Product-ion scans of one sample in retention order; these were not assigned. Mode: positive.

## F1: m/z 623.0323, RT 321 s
| M/Z | RA |
| --- | --- |
| 269.936 | 8 |
| 289.940 | 8 |
| 331.950 | 12 |
| 351.960 | 9 |
| 352.943 | 7 |
| 353.960 | 5 |
| 393.970 | 29 |
| 395.972 | 6 |
| 413.976 | 17 |
| 415.970 | 11 |
| 455.985 | 24 |
| 457.984 | 8 |
| 475.990 | 21 |
| 477.989 | 40 |
| 540.007 | 100 |
| 541.006 | 16 |
| 558.018 | 28 |
| 623.034 | 95 |

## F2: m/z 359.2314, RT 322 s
| M/Z | RA |
| --- | --- |
| 146.061 | 11 |
| 147.055 | 3 |
| 160.064 | 13 |
| 173.073 | 30 |
| 174.070 | 2 |
| 185.072 | 3 |
| 186.081 | 2 |
| 187.089 | 3 |
| 191.083 | 2 |
| 192.053 | 2 |
| 233.091 | 42 |
| 234.095 | 7 |
| 243.153 | 3 |
| 258.185 | 3 |
| 285.195 | 100 |
| 286.199 | 17 |
| 327.204 | 3 |
| 359.231 | 40 |

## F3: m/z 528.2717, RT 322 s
| M/Z | RA |
| --- | --- |
| 184.053 | 8 |
| 184.074 | 12 |
| 200.152 | 3 |
| 217.039 | 3 |
| 227.077 | 3 |
| 246.057 | 3 |
| 264.268 | 5 |
| 282.276 | 5 |
| 437.154 | 3 |
| 464.158 | 6 |
| 526.242 | 3 |
| 526.293 | 3 |
| 528.273 | 100 |

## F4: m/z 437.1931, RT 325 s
| M/Z | RA |
| --- | --- |
| 119.089 | 4 |
| 124.039 | 3 |
| 140.070 | 15 |
| 157.054 | 3 |
| 157.111 | 3 |
| 173.129 | 4 |
| 184.073 | 10 |
| 186.140 | 3 |
| 221.117 | 3 |
| 238.253 | 3 |
| 240.916 | 3 |
| 244.222 | 3 |
| 303.118 | 7 |
| 362.140 | 3 |
| 371.163 | 3 |
| 430.318 | 3 |
| 435.273 | 3 |
| 437.191 | 100 |

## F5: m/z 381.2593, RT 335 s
| M/Z | RA |
| --- | --- |
| 100.093 | 2 |
| 114.067 | 7 |
| 134.106 | 2 |
| 167.082 | 4 |
| 177.137 | 3 |
| 184.074 | 20 |
| 197.018 | 2 |
| 250.165 | 3 |
| 251.181 | 3 |
| 270.197 | 4 |
| 313.188 | 4 |
| 325.143 | 3 |
| 342.205 | 3 |
| 351.232 | 3 |
| 379.245 | 3 |
| 381.262 | 100 |

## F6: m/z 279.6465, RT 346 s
| M/Z | RA |
| --- | --- |
| 104.091 | 8 |
| 104.110 | 36 |
| 112.993 | 7 |
| 119.086 | 6 |
| 131.004 | 12 |
| 136.933 | 7 |
| 149.014 | 14 |
| 154.944 | 6 |
| 167.023 | 15 |
| 172.958 | 6 |
| 184.076 | 100 |
| 185.074 | 9 |
| 190.967 | 10 |
| 216.978 | 30 |
| 228.980 | 30 |
| 240.098 | 19 |
| 244.028 | 13 |
| 246.984 | 12 |

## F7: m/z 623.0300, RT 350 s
| M/Z | RA |
| --- | --- |
| 267.946 | 5 |
| 287.950 | 6 |
| 289.943 | 6 |
| 331.956 | 13 |
| 351.950 | 7 |
| 353.955 | 6 |
| 393.967 | 24 |
| 413.976 | 11 |
| 415.975 | 13 |
| 455.987 | 23 |
| 457.976 | 6 |
| 475.992 | 18 |
| 477.988 | 28 |
| 478.992 | 7 |
| 540.007 | 100 |
| 541.007 | 13 |
| 558.011 | 30 |
| 623.032 | 79 |

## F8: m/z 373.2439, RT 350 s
| M/Z | RA |
| --- | --- |
| 109.106 | 7 |
| 114.070 | 7 |
| 135.002 | 7 |
| 161.140 | 10 |
| 180.124 | 12 |
| 184.042 | 13 |
| 184.073 | 100 |
| 194.125 | 9 |
| 232.998 | 8 |
| 244.104 | 8 |
| 245.115 | 8 |
| 250.154 | 57 |
| 251.153 | 7 |
| 268.169 | 7 |
| 324.190 | 17 |
| 324.288 | 8 |
| 340.281 | 7 |
| 371.212 | 24 |

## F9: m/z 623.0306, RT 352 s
| M/Z | RA |
| --- | --- |
| 184.076 | 11 |
| 245.937 | 7 |
| 289.944 | 8 |
| 331.955 | 14 |
| 333.954 | 9 |
| 351.957 | 13 |
| 353.954 | 8 |
| 393.971 | 27 |
| 395.965 | 7 |
| 413.975 | 13 |
| 415.967 | 12 |
| 455.986 | 26 |
| 475.987 | 20 |
| 477.988 | 39 |
| 540.007 | 100 |
| 541.013 | 10 |
| 558.013 | 38 |
| 623.031 | 96 |

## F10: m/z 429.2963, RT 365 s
| M/Z | RA |
| --- | --- |
| 104.114 | 4 |
| 116.105 | 3 |
| 123.121 | 3 |
| 125.006 | 5 |
| 149.129 | 4 |
| 161.101 | 4 |
| 171.118 | 4 |
| 173.103 | 5 |
| 184.076 | 34 |
| 185.074 | 5 |
| 187.062 | 3 |
| 210.133 | 4 |
| 248.156 | 4 |
| 300.093 | 4 |
| 331.212 | 3 |
| 411.304 | 4 |
| 412.293 | 4 |
| 429.296 | 100 |

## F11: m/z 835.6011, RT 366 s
| M/Z | RA |
| --- | --- |
| 104.106 | 4 |
| 146.980 | 3 |
| 184.073 | 80 |
| 185.072 | 6 |
| 331.039 | 3 |
| 355.094 | 4 |
| 370.100 | 3 |
| 421.208 | 4 |
| 429.185 | 5 |
| 429.237 | 15 |
| 429.298 | 100 |
| 430.299 | 35 |
| 431.285 | 3 |
| 432.253 | 4 |
| 544.332 | 4 |
| 650.495 | 4 |
| 651.500 | 4 |
| 835.602 | 3 |

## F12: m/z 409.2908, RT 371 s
| M/Z | RA |
| --- | --- |
| 125.002 | 7 |
| 143.091 | 5 |
| 149.101 | 4 |
| 152.077 | 5 |
| 176.109 | 6 |
| 184.071 | 57 |
| 209.029 | 4 |
| 218.125 | 5 |
| 226.103 | 5 |
| 288.173 | 5 |
| 313.974 | 4 |
| 339.207 | 7 |
| 343.171 | 5 |
| 357.158 | 4 |
| 409.288 | 100 |

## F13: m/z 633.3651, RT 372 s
| M/Z | RA |
| --- | --- |
| 125.001 | 12 |
| 149.099 | 12 |
| 159.120 | 9 |
| 184.076 | 100 |
| 189.164 | 7 |
| 199.026 | 7 |
| 217.202 | 7 |
| 284.242 | 9 |
| 287.236 | 23 |
| 291.185 | 8 |
| 393.259 | 9 |
| 393.313 | 37 |
| 395.311 | 8 |
| 411.289 | 7 |
| 421.317 | 8 |
| 422.306 | 11 |
| 439.321 | 9 |
| 506.331 | 7 |

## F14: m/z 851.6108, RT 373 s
| M/Z | RA |
| --- | --- |
| 184.075 | 39 |
| 349.220 | 3 |
| 437.188 | 5 |
| 437.237 | 13 |
| 437.301 | 100 |
| 438.197 | 3 |
| 438.256 | 3 |
| 438.305 | 25 |
| 439.316 | 5 |
| 483.237 | 3 |
| 506.283 | 4 |
| 527.330 | 2 |
| 680.982 | 2 |
| 730.443 | 2 |
| 833.398 | 2 |
| 833.453 | 4 |

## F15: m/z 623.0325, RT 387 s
| M/Z | RA |
| --- | --- |
| 184.074 | 49 |
| 289.944 | 9 |
| 290.926 | 6 |
| 331.954 | 8 |
| 351.959 | 13 |
| 353.952 | 7 |
| 393.969 | 26 |
| 413.971 | 19 |
| 415.973 | 20 |
| 455.988 | 18 |
| 457.986 | 7 |
| 475.946 | 6 |
| 475.995 | 30 |
| 477.987 | 36 |
| 540.008 | 100 |
| 541.009 | 13 |
| 558.018 | 40 |
| 623.030 | 84 |

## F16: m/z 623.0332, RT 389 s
| M/Z | RA |
| --- | --- |
| 184.075 | 34 |
| 290.932 | 10 |
| 331.957 | 9 |
| 333.942 | 9 |
| 351.958 | 10 |
| 393.966 | 18 |
| 395.967 | 6 |
| 413.972 | 15 |
| 415.969 | 13 |
| 455.989 | 17 |
| 475.999 | 16 |
| 477.925 | 8 |
| 477.990 | 48 |
| 478.988 | 7 |
| 540.006 | 100 |
| 541.005 | 12 |
| 558.014 | 29 |
| 623.036 | 99 |

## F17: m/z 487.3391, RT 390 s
| M/Z | RA |
| --- | --- |
| 125.000 | 2 |
| 131.011 | 1 |
| 140.065 | 1 |
| 142.079 | 2 |
| 149.012 | 1 |
| 155.086 | 1 |
| 184.033 | 1 |
| 184.071 | 12 |
| 291.166 | 2 |
| 310.197 | 2 |
| 374.311 | 1 |
| 429.306 | 4 |
| 485.269 | 3 |
| 485.320 | 7 |
| 487.339 | 100 |

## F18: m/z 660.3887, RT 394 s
| M/Z | RA |
| --- | --- |
| 115.057 | 3 |
| 135.009 | 4 |
| 146.984 | 10 |
| 164.985 | 3 |
| 184.075 | 100 |
| 185.079 | 11 |
| 217.027 | 4 |
| 285.082 | 3 |
| 469.282 | 6 |
| 475.306 | 4 |
| 477.261 | 5 |
| 477.321 | 34 |
| 478.322 | 4 |
| 481.349 | 3 |
| 485.356 | 3 |
| 515.277 | 3 |
| 601.297 | 10 |
| 602.289 | 4 |

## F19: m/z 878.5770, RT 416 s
| M/Z | RA |
| --- | --- |
| 146.984 | 47 |
| 164.990 | 8 |
| 184.076 | 100 |
| 185.084 | 18 |
| 467.260 | 9 |
| 504.339 | 10 |
| 603.537 | 9 |
| 604.518 | 9 |
| 605.559 | 11 |
| 627.531 | 35 |
| 628.547 | 10 |
| 749.501 | 16 |
| 751.472 | 24 |
| 751.516 | 38 |
| 752.534 | 13 |
| 810.609 | 59 |
| 811.601 | 33 |
| 812.616 | 12 |

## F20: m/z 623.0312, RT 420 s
| M/Z | RA |
| --- | --- |
| 184.070 | 6 |
| 204.971 | 9 |
| 269.934 | 9 |
| 291.935 | 6 |
| 329.961 | 7 |
| 331.954 | 12 |
| 351.963 | 11 |
| 353.957 | 7 |
| 393.977 | 20 |
| 413.966 | 13 |
| 415.976 | 15 |
| 455.987 | 18 |
| 457.985 | 7 |
| 475.992 | 25 |
| 477.988 | 38 |
| 540.006 | 100 |
| 558.016 | 27 |
| 623.033 | 97 |

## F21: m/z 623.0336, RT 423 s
| M/Z | RA |
| --- | --- |
| 269.935 | 6 |
| 287.945 | 6 |
| 289.945 | 7 |
| 331.955 | 21 |
| 351.957 | 8 |
| 353.964 | 7 |
| 373.963 | 6 |
| 393.972 | 24 |
| 413.975 | 14 |
| 415.971 | 12 |
| 455.982 | 18 |
| 475.994 | 25 |
| 477.003 | 7 |
| 477.989 | 41 |
| 540.006 | 100 |
| 541.003 | 13 |
| 558.015 | 35 |
| 623.034 | 76 |

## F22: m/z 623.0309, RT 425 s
| M/Z | RA |
| --- | --- |
| 125.992 | 7 |
| 184.074 | 8 |
| 289.948 | 7 |
| 290.928 | 7 |
| 291.940 | 9 |
| 331.953 | 22 |
| 391.975 | 7 |
| 393.968 | 17 |
| 413.976 | 21 |
| 415.973 | 15 |
| 455.988 | 22 |
| 457.986 | 7 |
| 475.985 | 17 |
| 477.990 | 21 |
| 540.007 | 100 |
| 541.009 | 17 |
| 558.016 | 29 |
| 623.032 | 69 |

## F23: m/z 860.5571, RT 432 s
| M/Z | RA |
| --- | --- |
| 146.986 | 7 |
| 184.074 | 100 |
| 185.074 | 4 |
| 659.492 | 6 |
| 675.509 | 21 |
| 676.512 | 15 |
| 677.497 | 29 |
| 678.500 | 11 |
| 679.495 | 3 |
| 783.490 | 3 |
| 799.523 | 17 |
| 800.481 | 5 |
| 800.514 | 7 |
| 801.493 | 17 |
| 802.481 | 7 |
| 803.485 | 5 |
| 858.588 | 12 |
| 860.568 | 14 |

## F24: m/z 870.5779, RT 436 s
| M/Z | RA |
| --- | --- |
| 146.984 | 23 |
| 184.074 | 91 |
| 185.076 | 9 |
| 627.547 | 8 |
| 628.534 | 11 |
| 687.419 | 16 |
| 687.518 | 100 |
| 688.522 | 38 |
| 689.528 | 11 |
| 751.521 | 14 |
| 810.514 | 9 |
| 810.604 | 22 |
| 811.432 | 10 |
| 811.514 | 76 |
| 811.597 | 18 |
| 812.490 | 17 |
| 813.516 | 9 |
| 870.588 | 40 |

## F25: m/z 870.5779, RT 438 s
| M/Z | RA |
| --- | --- |
| 146.984 | 34 |
| 164.993 | 9 |
| 184.073 | 97 |
| 185.080 | 17 |
| 627.534 | 16 |
| 628.522 | 9 |
| 687.523 | 100 |
| 688.506 | 41 |
| 689.531 | 15 |
| 751.533 | 17 |
| 752.501 | 7 |
| 810.455 | 8 |
| 810.497 | 11 |
| 810.604 | 33 |
| 811.513 | 61 |
| 811.584 | 14 |
| 812.497 | 21 |
| 813.536 | 8 |

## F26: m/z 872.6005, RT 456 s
| M/Z | RA |
| --- | --- |
| 146.983 | 14 |
| 184.075 | 100 |
| 625.519 | 6 |
| 627.519 | 8 |
| 687.519 | 8 |
| 689.527 | 56 |
| 690.535 | 27 |
| 691.512 | 6 |
| 808.578 | 6 |
| 810.612 | 6 |
| 811.491 | 6 |
| 812.489 | 7 |
| 812.537 | 8 |
| 813.524 | 40 |
| 814.468 | 8 |
| 814.522 | 17 |
| 815.526 | 13 |
| 872.608 | 29 |

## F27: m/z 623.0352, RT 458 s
| M/Z | RA |
| --- | --- |
| 247.930 | 7 |
| 287.944 | 7 |
| 289.945 | 7 |
| 331.952 | 24 |
| 351.961 | 9 |
| 352.950 | 8 |
| 373.963 | 10 |
| 393.969 | 34 |
| 413.975 | 9 |
| 415.968 | 17 |
| 455.984 | 30 |
| 457.983 | 11 |
| 475.994 | 27 |
| 477.986 | 49 |
| 540.004 | 92 |
| 541.011 | 9 |
| 558.013 | 38 |
| 623.036 | 100 |

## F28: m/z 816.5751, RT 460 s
| M/Z | RA |
| --- | --- |
| 146.983 | 6 |
| 184.074 | 100 |
| 185.077 | 6 |
| 629.477 | 12 |
| 630.478 | 11 |
| 631.480 | 4 |
| 753.473 | 7 |
| 754.477 | 7 |
| 755.477 | 3 |
| 812.555 | 3 |
| 813.547 | 3 |

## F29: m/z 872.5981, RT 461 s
| M/Z | RA |
| --- | --- |
| 146.983 | 9 |
| 184.074 | 25 |
| 689.532 | 100 |
| 690.535 | 38 |
| 691.536 | 9 |
| 808.580 | 3 |
| 810.575 | 2 |
| 813.523 | 67 |
| 814.528 | 30 |
| 815.526 | 9 |
| 816.518 | 2 |
| 872.599 | 41 |

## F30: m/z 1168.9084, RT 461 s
| M/Z | RA |
| --- | --- |
| 146.983 | 10 |
| 184.075 | 5 |
| 627.528 | 10 |
| 628.538 | 3 |
| 749.491 | 3 |
| 751.521 | 23 |
| 752.521 | 12 |
| 753.537 | 2 |
| 782.552 | 2 |
| 808.579 | 11 |
| 809.579 | 5 |
| 810.596 | 100 |
| 811.601 | 45 |
| 812.600 | 13 |
| 813.634 | 3 |

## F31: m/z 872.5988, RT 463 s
| M/Z | RA |
| --- | --- |
| 146.984 | 9 |
| 164.994 | 3 |
| 184.076 | 30 |
| 185.081 | 2 |
| 529.265 | 3 |
| 625.526 | 2 |
| 627.530 | 3 |
| 689.532 | 100 |
| 690.534 | 36 |
| 691.465 | 3 |
| 691.536 | 12 |
| 751.503 | 4 |
| 808.588 | 4 |
| 810.602 | 5 |
| 813.529 | 74 |
| 814.527 | 37 |
| 815.531 | 9 |
| 872.598 | 51 |

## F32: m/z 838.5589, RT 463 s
| M/Z | RA |
| --- | --- |
| 146.984 | 6 |
| 184.073 | 100 |
| 185.078 | 6 |
| 627.517 | 3 |
| 652.536 | 2 |
| 653.477 | 8 |
| 654.456 | 3 |
| 655.487 | 19 |
| 656.495 | 8 |
| 689.517 | 3 |
| 777.430 | 3 |
| 777.477 | 4 |
| 778.473 | 3 |
| 779.485 | 12 |
| 780.486 | 6 |
| 810.590 | 2 |
| 836.548 | 3 |
| 838.559 | 9 |

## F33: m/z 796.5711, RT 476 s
| M/Z | RA |
| --- | --- |
| 146.982 | 10 |
| 184.074 | 100 |
| 185.075 | 4 |
| 613.474 | 2 |
| 627.540 | 4 |
| 723.492 | 2 |
| 737.485 | 5 |
| 751.527 | 7 |
| 752.529 | 3 |
| 782.566 | 6 |
| 783.577 | 4 |
| 788.620 | 7 |
| 789.621 | 5 |

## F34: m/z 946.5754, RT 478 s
| M/Z | RA |
| --- | --- |
| 146.985 | 73 |
| 164.997 | 11 |
| 184.072 | 9 |
| 605.539 | 15 |
| 606.556 | 8 |
| 625.519 | 9 |
| 627.426 | 10 |
| 627.530 | 38 |
| 628.548 | 18 |
| 751.485 | 22 |
| 751.532 | 31 |
| 752.482 | 10 |
| 752.528 | 13 |
| 808.584 | 13 |
| 809.577 | 11 |
| 810.599 | 100 |
| 811.608 | 46 |
| 812.617 | 12 |

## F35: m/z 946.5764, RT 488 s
| M/Z | RA |
| --- | --- |
| 146.983 | 72 |
| 184.080 | 15 |
| 605.554 | 15 |
| 627.482 | 12 |
| 627.535 | 42 |
| 628.528 | 20 |
| 749.503 | 12 |
| 750.557 | 7 |
| 751.465 | 14 |
| 751.529 | 59 |
| 752.529 | 24 |
| 753.511 | 8 |
| 808.630 | 10 |
| 809.558 | 14 |
| 810.523 | 26 |
| 810.596 | 100 |
| 811.598 | 60 |
| 812.604 | 14 |

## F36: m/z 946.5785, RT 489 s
| M/Z | RA |
| --- | --- |
| 146.984 | 65 |
| 184.077 | 13 |
| 605.551 | 16 |
| 606.547 | 10 |
| 625.492 | 11 |
| 627.532 | 39 |
| 628.544 | 22 |
| 751.532 | 43 |
| 752.536 | 31 |
| 753.523 | 10 |
| 808.588 | 14 |
| 809.581 | 11 |
| 810.426 | 11 |
| 810.470 | 12 |
| 810.594 | 100 |
| 811.510 | 11 |
| 811.597 | 44 |
| 812.608 | 17 |

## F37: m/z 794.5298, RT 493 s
| M/Z | RA |
| --- | --- |
| 146.982 | 10 |
| 184.074 | 100 |
| 185.077 | 19 |
| 186.079 | 10 |
| 611.464 | 20 |
| 612.468 | 8 |
| 613.478 | 7 |
| 627.532 | 3 |
| 735.457 | 7 |
| 736.462 | 3 |
| 737.483 | 3 |
| 751.522 | 2 |
| 794.523 | 4 |

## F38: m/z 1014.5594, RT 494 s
| M/Z | RA |
| --- | --- |
| 146.986 | 29 |
| 184.036 | 9 |
| 184.074 | 9 |
| 627.524 | 12 |
| 627.547 | 17 |
| 628.543 | 9 |
| 751.517 | 33 |
| 752.491 | 15 |
| 752.537 | 13 |
| 808.574 | 16 |
| 809.584 | 8 |
| 810.433 | 6 |
| 810.494 | 17 |
| 810.589 | 100 |
| 811.329 | 6 |
| 811.489 | 6 |
| 811.602 | 49 |
| 812.618 | 17 |

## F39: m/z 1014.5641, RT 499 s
| M/Z | RA |
| --- | --- |
| 627.537 | 4 |
| 751.494 | 6 |
| 751.520 | 7 |
| 752.526 | 9 |
| 783.599 | 4 |
| 808.568 | 15 |
| 809.589 | 6 |
| 810.405 | 4 |
| 810.597 | 100 |
| 811.443 | 4 |
| 811.514 | 10 |
| 811.599 | 43 |
| 812.599 | 13 |
| 876.568 | 6 |
| 878.594 | 27 |
| 879.517 | 4 |
| 879.584 | 14 |
| 880.590 | 5 |

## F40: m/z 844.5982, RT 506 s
| M/Z | RA |
| --- | --- |
| 146.984 | 8 |
| 184.074 | 100 |
| 185.075 | 8 |
| 627.524 | 5 |
| 751.447 | 4 |
| 751.532 | 10 |
| 753.492 | 4 |
| 780.550 | 4 |
| 782.517 | 7 |
| 782.589 | 4 |
| 789.501 | 4 |
| 808.593 | 5 |
| 810.598 | 40 |
| 811.605 | 22 |
| 812.632 | 5 |
| 841.578 | 5 |
| 842.600 | 13 |
| 844.601 | 7 |

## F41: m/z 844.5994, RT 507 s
| M/Z | RA |
| --- | --- |
| 146.985 | 10 |
| 184.075 | 100 |
| 185.082 | 6 |
| 627.540 | 8 |
| 751.513 | 7 |
| 752.532 | 6 |
| 753.528 | 4 |
| 780.538 | 4 |
| 781.523 | 5 |
| 788.620 | 4 |
| 808.587 | 7 |
| 810.484 | 6 |
| 810.604 | 42 |
| 811.603 | 19 |
| 812.570 | 5 |
| 812.624 | 5 |
| 842.582 | 10 |
| 844.594 | 6 |

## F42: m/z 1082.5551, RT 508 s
| M/Z | RA |
| --- | --- |
| 146.983 | 24 |
| 184.074 | 9 |
| 305.980 | 8 |
| 627.535 | 15 |
| 628.538 | 9 |
| 751.483 | 9 |
| 751.532 | 26 |
| 752.526 | 12 |
| 783.562 | 7 |
| 808.584 | 17 |
| 809.581 | 8 |
| 810.377 | 6 |
| 810.596 | 100 |
| 811.597 | 70 |
| 812.556 | 11 |
| 812.613 | 12 |
| 878.577 | 8 |
| 879.551 | 7 |

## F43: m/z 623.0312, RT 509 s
| M/Z | RA |
| --- | --- |
| 287.954 | 10 |
| 289.943 | 20 |
| 331.957 | 18 |
| 351.962 | 16 |
| 353.964 | 12 |
| 393.933 | 16 |
| 393.971 | 24 |
| 395.967 | 16 |
| 413.978 | 14 |
| 415.963 | 19 |
| 455.982 | 31 |
| 457.973 | 10 |
| 475.995 | 29 |
| 477.996 | 51 |
| 540.007 | 100 |
| 541.006 | 18 |
| 558.020 | 66 |
| 623.032 | 97 |

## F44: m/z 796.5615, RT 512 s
| M/Z | RA |
| --- | --- |
| 146.984 | 13 |
| 184.075 | 100 |
| 185.079 | 4 |
| 605.546 | 2 |
| 611.466 | 3 |
| 627.520 | 4 |
| 723.482 | 3 |
| 735.448 | 4 |
| 736.457 | 2 |
| 737.474 | 4 |
| 739.486 | 3 |
| 751.524 | 9 |
| 752.527 | 4 |
| 782.570 | 7 |
| 783.577 | 3 |
| 788.616 | 10 |
| 789.607 | 4 |
| 794.530 | 4 |

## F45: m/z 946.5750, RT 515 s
| M/Z | RA |
| --- | --- |
| 146.982 | 88 |
| 605.496 | 6 |
| 605.542 | 11 |
| 606.548 | 13 |
| 627.528 | 31 |
| 628.535 | 17 |
| 749.518 | 6 |
| 751.374 | 6 |
| 751.524 | 58 |
| 752.538 | 23 |
| 753.514 | 9 |
| 808.576 | 15 |
| 809.596 | 9 |
| 810.496 | 23 |
| 810.591 | 100 |
| 811.602 | 58 |
| 812.549 | 10 |
| 812.599 | 17 |

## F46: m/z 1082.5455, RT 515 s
| M/Z | RA |
| --- | --- |
| 146.980 | 15 |
| 184.074 | 12 |
| 627.523 | 12 |
| 751.524 | 28 |
| 752.532 | 11 |
| 782.560 | 5 |
| 808.518 | 5 |
| 808.592 | 8 |
| 809.586 | 6 |
| 810.440 | 6 |
| 810.511 | 22 |
| 810.598 | 100 |
| 811.465 | 6 |
| 811.601 | 45 |
| 812.594 | 12 |
| 813.622 | 5 |
| 878.589 | 8 |
| 879.601 | 6 |

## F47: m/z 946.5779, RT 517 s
| M/Z | RA |
| --- | --- |
| 146.983 | 50 |
| 605.555 | 15 |
| 606.550 | 6 |
| 625.513 | 6 |
| 627.456 | 5 |
| 627.530 | 39 |
| 628.534 | 13 |
| 749.516 | 5 |
| 751.389 | 4 |
| 751.527 | 40 |
| 752.537 | 26 |
| 753.545 | 4 |
| 808.573 | 12 |
| 810.403 | 4 |
| 810.598 | 100 |
| 811.495 | 6 |
| 811.609 | 38 |
| 812.616 | 12 |

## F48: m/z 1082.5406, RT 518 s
| M/Z | RA |
| --- | --- |
| 146.955 | 6 |
| 146.983 | 16 |
| 627.509 | 11 |
| 628.513 | 6 |
| 751.453 | 5 |
| 751.517 | 19 |
| 752.489 | 14 |
| 752.533 | 10 |
| 808.588 | 17 |
| 809.555 | 6 |
| 809.605 | 5 |
| 810.408 | 9 |
| 810.600 | 100 |
| 811.456 | 7 |
| 811.609 | 52 |
| 812.616 | 23 |
| 813.590 | 6 |
| 878.592 | 11 |

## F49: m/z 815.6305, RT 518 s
| M/Z | RA |
| --- | --- |
| 146.983 | 48 |
| 147.987 | 3 |
| 148.989 | 3 |
| 164.994 | 4 |
| 184.074 | 100 |
| 185.075 | 7 |
| 605.553 | 3 |
| 606.555 | 11 |
| 607.557 | 8 |
| 627.527 | 4 |
| 628.532 | 14 |
| 629.537 | 9 |
| 630.540 | 2 |
| 752.532 | 13 |
| 753.530 | 9 |
| 811.605 | 16 |
| 812.599 | 9 |
| 813.594 | 3 |

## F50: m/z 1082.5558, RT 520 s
| M/Z | RA |
| --- | --- |
| 146.984 | 28 |
| 605.555 | 7 |
| 627.516 | 13 |
| 628.536 | 6 |
| 751.524 | 29 |
| 752.540 | 8 |
| 808.557 | 6 |
| 808.603 | 8 |
| 809.593 | 4 |
| 810.442 | 9 |
| 810.600 | 100 |
| 811.454 | 6 |
| 811.603 | 47 |
| 812.558 | 12 |
| 812.609 | 15 |
| 813.632 | 4 |
| 878.561 | 5 |
| 878.608 | 5 |

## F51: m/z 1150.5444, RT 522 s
| M/Z | RA |
| --- | --- |
| 146.985 | 17 |
| 184.077 | 6 |
| 336.072 | 5 |
| 627.540 | 5 |
| 750.501 | 5 |
| 751.530 | 23 |
| 752.464 | 5 |
| 752.531 | 11 |
| 808.566 | 10 |
| 809.589 | 11 |
| 810.317 | 5 |
| 810.412 | 10 |
| 810.598 | 100 |
| 811.474 | 7 |
| 811.602 | 65 |
| 812.605 | 18 |
| 878.577 | 15 |
| 879.590 | 8 |

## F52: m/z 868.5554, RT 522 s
| M/Z | RA |
| --- | --- |
| 146.983 | 100 |
| 164.994 | 15 |
| 184.075 | 18 |
| 242.012 | 7 |
| 605.546 | 18 |
| 625.530 | 8 |
| 627.527 | 37 |
| 628.525 | 14 |
| 737.460 | 9 |
| 749.510 | 13 |
| 751.518 | 28 |
| 752.503 | 10 |
| 752.558 | 13 |
| 810.567 | 41 |
| 810.605 | 48 |
| 811.565 | 15 |
| 811.608 | 21 |
| 812.604 | 12 |

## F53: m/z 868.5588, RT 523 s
| M/Z | RA |
| --- | --- |
| 146.951 | 12 |
| 146.982 | 100 |
| 184.074 | 13 |
| 605.527 | 10 |
| 627.493 | 12 |
| 627.533 | 25 |
| 628.519 | 15 |
| 683.466 | 8 |
| 683.529 | 9 |
| 751.500 | 43 |
| 752.529 | 25 |
| 809.583 | 11 |
| 810.447 | 9 |
| 810.596 | 76 |
| 811.463 | 8 |
| 811.581 | 26 |
| 812.587 | 8 |
| 812.631 | 8 |

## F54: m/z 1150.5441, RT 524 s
| M/Z | RA |
| --- | --- |
| 146.985 | 16 |
| 627.538 | 6 |
| 751.501 | 10 |
| 751.534 | 12 |
| 752.492 | 5 |
| 752.544 | 5 |
| 808.553 | 7 |
| 809.584 | 5 |
| 810.455 | 12 |
| 810.591 | 100 |
| 811.477 | 7 |
| 811.606 | 43 |
| 812.557 | 6 |
| 812.611 | 15 |
| 813.605 | 5 |
| 878.486 | 5 |
| 878.579 | 13 |
| 880.608 | 9 |

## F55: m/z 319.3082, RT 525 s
| M/Z | RA |
| --- | --- |
| 109.071 | 12 |
| 110.092 | 4 |
| 184.883 | 5 |
| 212.223 | 4 |
| 219.199 | 5 |
| 278.139 | 5 |
| 303.283 | 5 |
| 317.114 | 7 |
| 319.307 | 100 |

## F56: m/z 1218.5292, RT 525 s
| M/Z | RA |
| --- | --- |
| 146.983 | 14 |
| 184.075 | 14 |
| 605.492 | 6 |
| 605.550 | 7 |
| 627.541 | 10 |
| 751.466 | 11 |
| 751.529 | 15 |
| 752.502 | 8 |
| 782.570 | 13 |
| 783.565 | 7 |
| 808.578 | 14 |
| 810.433 | 9 |
| 810.602 | 100 |
| 811.593 | 48 |
| 812.518 | 7 |
| 812.585 | 10 |
| 878.577 | 9 |
| 879.607 | 8 |

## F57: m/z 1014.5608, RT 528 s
| M/Z | RA |
| --- | --- |
| 146.983 | 24 |
| 605.547 | 3 |
| 627.534 | 13 |
| 628.529 | 9 |
| 749.477 | 4 |
| 751.398 | 3 |
| 751.529 | 17 |
| 752.495 | 5 |
| 752.538 | 9 |
| 808.564 | 10 |
| 809.579 | 4 |
| 810.466 | 8 |
| 810.600 | 100 |
| 811.458 | 5 |
| 811.601 | 43 |
| 812.604 | 12 |
| 878.573 | 4 |
| 879.603 | 6 |

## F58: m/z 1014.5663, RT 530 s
| M/Z | RA |
| --- | --- |
| 146.985 | 23 |
| 605.502 | 4 |
| 605.532 | 5 |
| 627.530 | 14 |
| 628.532 | 7 |
| 751.419 | 5 |
| 751.472 | 9 |
| 751.523 | 29 |
| 752.534 | 13 |
| 753.541 | 5 |
| 808.500 | 4 |
| 808.581 | 13 |
| 809.580 | 5 |
| 810.597 | 100 |
| 811.606 | 41 |
| 812.538 | 6 |
| 812.624 | 10 |
| 878.594 | 5 |

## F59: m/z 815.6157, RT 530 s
| M/Z | RA |
| --- | --- |
| 146.983 | 61 |
| 147.984 | 3 |
| 148.987 | 2 |
| 184.074 | 100 |
| 185.076 | 7 |
| 606.545 | 15 |
| 607.560 | 6 |
| 627.533 | 7 |
| 628.535 | 17 |
| 629.538 | 11 |
| 630.536 | 2 |
| 752.526 | 13 |
| 753.531 | 10 |
| 754.540 | 3 |
| 811.600 | 21 |
| 812.536 | 3 |
| 812.596 | 11 |
| 813.618 | 4 |

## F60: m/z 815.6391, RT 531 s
| M/Z | RA |
| --- | --- |
| 146.983 | 53 |
| 147.988 | 4 |
| 164.995 | 4 |
| 184.074 | 100 |
| 185.080 | 7 |
| 605.548 | 3 |
| 606.556 | 9 |
| 607.556 | 5 |
| 627.532 | 4 |
| 628.433 | 3 |
| 628.536 | 16 |
| 629.538 | 7 |
| 752.529 | 12 |
| 753.531 | 7 |
| 754.527 | 3 |
| 811.594 | 17 |
| 812.610 | 8 |
| 813.605 | 3 |

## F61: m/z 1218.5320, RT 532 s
| M/Z | RA |
| --- | --- |
| 146.984 | 7 |
| 184.076 | 16 |
| 605.560 | 4 |
| 751.510 | 13 |
| 752.542 | 5 |
| 782.579 | 4 |
| 783.587 | 4 |
| 808.591 | 14 |
| 810.404 | 7 |
| 810.604 | 100 |
| 811.499 | 10 |
| 811.608 | 43 |
| 812.604 | 10 |
| 813.609 | 5 |
| 832.599 | 4 |
| 836.609 | 8 |
| 837.630 | 4 |
| 878.592 | 10 |

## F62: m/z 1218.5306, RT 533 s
| M/Z | RA |
| --- | --- |
| 146.987 | 9 |
| 184.077 | 5 |
| 606.559 | 5 |
| 627.535 | 9 |
| 723.489 | 5 |
| 751.523 | 14 |
| 782.553 | 5 |
| 783.546 | 5 |
| 808.601 | 13 |
| 809.586 | 5 |
| 810.535 | 31 |
| 810.599 | 100 |
| 811.599 | 52 |
| 812.609 | 15 |
| 824.578 | 5 |
| 878.531 | 8 |
| 878.587 | 14 |
| 879.590 | 5 |

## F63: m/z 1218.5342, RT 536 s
| M/Z | RA |
| --- | --- |
| 184.074 | 9 |
| 628.518 | 9 |
| 654.490 | 7 |
| 749.502 | 8 |
| 751.508 | 7 |
| 752.516 | 13 |
| 777.538 | 8 |
| 808.589 | 19 |
| 809.598 | 7 |
| 810.416 | 9 |
| 810.597 | 100 |
| 811.484 | 9 |
| 811.593 | 43 |
| 812.609 | 23 |
| 836.586 | 9 |
| 878.537 | 7 |
| 878.588 | 10 |
| 946.580 | 8 |

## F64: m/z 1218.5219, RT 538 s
| M/Z | RA |
| --- | --- |
| 146.981 | 11 |
| 184.075 | 8 |
| 605.551 | 5 |
| 627.494 | 6 |
| 751.520 | 12 |
| 752.534 | 9 |
| 782.561 | 10 |
| 808.591 | 10 |
| 809.562 | 8 |
| 810.474 | 8 |
| 810.596 | 100 |
| 811.602 | 57 |
| 812.608 | 15 |
| 824.564 | 7 |
| 878.595 | 18 |
| 879.555 | 8 |
| 879.608 | 9 |
| 1040.476 | 6 |

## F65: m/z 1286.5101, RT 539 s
| M/Z | RA |
| --- | --- |
| 362.919 | 5 |
| 605.551 | 5 |
| 627.533 | 10 |
| 751.440 | 5 |
| 751.527 | 8 |
| 782.568 | 8 |
| 794.494 | 6 |
| 808.580 | 10 |
| 810.490 | 15 |
| 810.584 | 100 |
| 811.482 | 6 |
| 811.592 | 43 |
| 812.537 | 5 |
| 812.610 | 10 |
| 878.595 | 21 |
| 879.601 | 10 |
| 880.578 | 9 |
| 1083.568 | 5 |

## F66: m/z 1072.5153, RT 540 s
| M/Z | RA |
| --- | --- |
| 146.983 | 24 |
| 184.061 | 10 |
| 216.925 | 8 |
| 226.955 | 8 |
| 605.567 | 13 |
| 627.527 | 13 |
| 628.454 | 8 |
| 628.520 | 13 |
| 751.520 | 27 |
| 752.517 | 17 |
| 782.568 | 13 |
| 808.515 | 10 |
| 808.586 | 10 |
| 809.587 | 8 |
| 810.599 | 100 |
| 811.601 | 42 |
| 812.595 | 10 |
| 878.594 | 10 |

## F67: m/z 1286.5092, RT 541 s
| M/Z | RA |
| --- | --- |
| 146.984 | 7 |
| 226.957 | 7 |
| 751.474 | 8 |
| 751.528 | 15 |
| 808.560 | 8 |
| 810.472 | 17 |
| 810.596 | 100 |
| 811.502 | 7 |
| 811.606 | 45 |
| 812.578 | 13 |
| 812.620 | 15 |
| 878.483 | 9 |
| 878.580 | 31 |
| 879.577 | 21 |
| 879.641 | 7 |
| 880.610 | 8 |
| 1014.566 | 7 |
| 1150.559 | 7 |

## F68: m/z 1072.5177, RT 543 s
| M/Z | RA |
| --- | --- |
| 146.984 | 12 |
| 158.966 | 8 |
| 226.949 | 8 |
| 605.549 | 8 |
| 627.533 | 19 |
| 628.538 | 15 |
| 685.422 | 6 |
| 749.521 | 6 |
| 751.465 | 6 |
| 751.512 | 21 |
| 752.488 | 11 |
| 783.543 | 6 |
| 808.581 | 12 |
| 809.541 | 6 |
| 810.601 | 100 |
| 811.599 | 62 |
| 812.592 | 11 |
| 878.485 | 9 |

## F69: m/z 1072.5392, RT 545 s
| M/Z | RA |
| --- | --- |
| 146.984 | 7 |
| 226.955 | 10 |
| 430.926 | 8 |
| 467.250 | 7 |
| 472.908 | 7 |
| 607.580 | 7 |
| 627.532 | 18 |
| 751.449 | 9 |
| 751.521 | 24 |
| 752.411 | 6 |
| 752.528 | 22 |
| 782.575 | 8 |
| 797.528 | 8 |
| 809.594 | 9 |
| 810.606 | 100 |
| 811.607 | 53 |
| 812.601 | 21 |
| 878.585 | 13 |

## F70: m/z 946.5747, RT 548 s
| M/Z | RA |
| --- | --- |
| 146.982 | 61 |
| 200.956 | 8 |
| 226.952 | 8 |
| 605.552 | 9 |
| 606.552 | 9 |
| 627.473 | 12 |
| 627.531 | 37 |
| 628.538 | 15 |
| 629.550 | 6 |
| 751.413 | 9 |
| 751.524 | 42 |
| 752.532 | 20 |
| 808.580 | 7 |
| 810.490 | 17 |
| 810.599 | 100 |
| 811.440 | 6 |
| 811.605 | 53 |
| 812.619 | 11 |

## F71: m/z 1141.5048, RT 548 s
| M/Z | RA |
| --- | --- |
| 146.986 | 13 |
| 164.995 | 7 |
| 184.075 | 7 |
| 226.947 | 5 |
| 627.522 | 5 |
| 628.532 | 10 |
| 751.513 | 15 |
| 752.465 | 7 |
| 752.525 | 6 |
| 783.607 | 6 |
| 809.607 | 7 |
| 810.463 | 9 |
| 810.598 | 100 |
| 811.560 | 25 |
| 811.609 | 29 |
| 812.611 | 16 |
| 836.635 | 10 |
| 878.581 | 8 |

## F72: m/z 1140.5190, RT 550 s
| M/Z | RA |
| --- | --- |
| 146.981 | 13 |
| 226.892 | 9 |
| 226.955 | 15 |
| 362.926 | 15 |
| 627.556 | 15 |
| 751.522 | 11 |
| 752.523 | 14 |
| 782.575 | 17 |
| 808.595 | 10 |
| 810.490 | 13 |
| 810.596 | 100 |
| 811.537 | 15 |
| 811.604 | 41 |
| 812.609 | 23 |
| 868.554 | 17 |
| 869.546 | 11 |
| 878.542 | 13 |
| 879.601 | 8 |

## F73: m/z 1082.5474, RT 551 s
| M/Z | RA |
| --- | --- |
| 146.984 | 13 |
| 226.952 | 9 |
| 404.917 | 5 |
| 627.526 | 20 |
| 751.528 | 27 |
| 752.505 | 8 |
| 753.536 | 5 |
| 808.554 | 7 |
| 808.586 | 10 |
| 810.394 | 4 |
| 810.488 | 14 |
| 810.597 | 100 |
| 811.507 | 7 |
| 811.597 | 35 |
| 812.516 | 5 |
| 812.598 | 17 |
| 878.606 | 6 |
| 879.587 | 4 |

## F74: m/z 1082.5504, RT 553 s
| M/Z | RA |
| --- | --- |
| 146.981 | 8 |
| 226.947 | 5 |
| 627.541 | 9 |
| 751.530 | 13 |
| 752.506 | 13 |
| 753.542 | 7 |
| 808.499 | 7 |
| 808.586 | 9 |
| 809.532 | 4 |
| 809.593 | 4 |
| 810.402 | 5 |
| 810.597 | 100 |
| 811.515 | 9 |
| 811.604 | 46 |
| 812.524 | 5 |
| 812.617 | 11 |
| 813.616 | 7 |
| 878.601 | 11 |

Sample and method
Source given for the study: animalia
MS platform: maXis
Preparation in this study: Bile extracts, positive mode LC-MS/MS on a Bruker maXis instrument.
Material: bile
Method: positive mode LC-MS/MS, maXis
Project: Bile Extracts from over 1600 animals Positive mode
